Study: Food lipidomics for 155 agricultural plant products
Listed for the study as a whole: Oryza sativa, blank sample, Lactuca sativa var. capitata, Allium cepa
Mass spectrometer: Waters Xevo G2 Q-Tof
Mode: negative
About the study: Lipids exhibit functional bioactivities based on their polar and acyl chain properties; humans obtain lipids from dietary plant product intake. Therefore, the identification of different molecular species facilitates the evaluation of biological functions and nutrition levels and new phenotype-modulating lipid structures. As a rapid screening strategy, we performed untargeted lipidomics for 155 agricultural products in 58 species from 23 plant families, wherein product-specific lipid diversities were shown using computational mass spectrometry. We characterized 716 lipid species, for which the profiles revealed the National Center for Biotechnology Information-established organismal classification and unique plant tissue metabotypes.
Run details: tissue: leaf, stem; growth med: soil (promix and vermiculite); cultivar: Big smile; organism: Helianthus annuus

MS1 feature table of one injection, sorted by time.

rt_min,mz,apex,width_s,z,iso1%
1.52,674.146,5.9e2,11,-,-
1.52,174.956,2.2e2,9,-,-
1.53,180.839,5.2e2,7,-,-
1.53,195.811,3.7e2,4,-,-
1.54,577.314,7.5e2,5,-,-
1.54,325.185,4.6e2,6,-,-
1.54,159.980,1.6e2,5,-,-
1.55,322.714,2.4e2,7,-,-
1.55,674.297,2.3e2,3,-,-
1.55,261.890,2.1e2,4,-,-
1.55,107.028,1.9e2,5,-,-
1.55,194.083,1.8e2,2,-,-
1.56,178.978,2.8e2,4,-,-
1.56,602.191,2.3e2,8,-,-
1.57,613.241,3.3e2,7,-,-
1.57,132.869,1.9e2,4,-,-
1.57,589.313,1.8e2,3,-,-
1.58,598.320,5.5e2,4,-,-
1.58,639.178,4.2e2,3,-,-
1.58,676.147,4.0e2,12,-,-
1.58,611.281,3.8e2,4,-,-
1.58,604.202,2.4e2,3,-,-
1.58,101.935,2.2e2,5,-,-
1.60,640.169,6.9e2,12,1,47
1.60,573.338,3.0e2,4,-,-
1.60,182.837,2.6e2,4,-,-
1.60,142.885,2.6e2,3,-,-
1.60,169.874,2.1e2,5,-,-
1.60,883.486,1.8e2,3,-,-
1.61,257.814,3.7e2,7,-,-
1.61,597.341,1.6e2,7,-,-
1.62,409.295,5.8e2,5,1,31
1.62,483.276,4.5e2,6,-,-
1.64,210.948,4.9e2,4,-,-
1.64,477.290,4.7e2,3,-,-
1.65,674.153,1.6e2,2,-,-
1.65,322.712,3.0e2,3,-,-
1.66,160.843,4.4e2,3,-,-
1.66,261.894,3.6e2,4,-,-
1.66,695.452,2.9e2,3,-,-
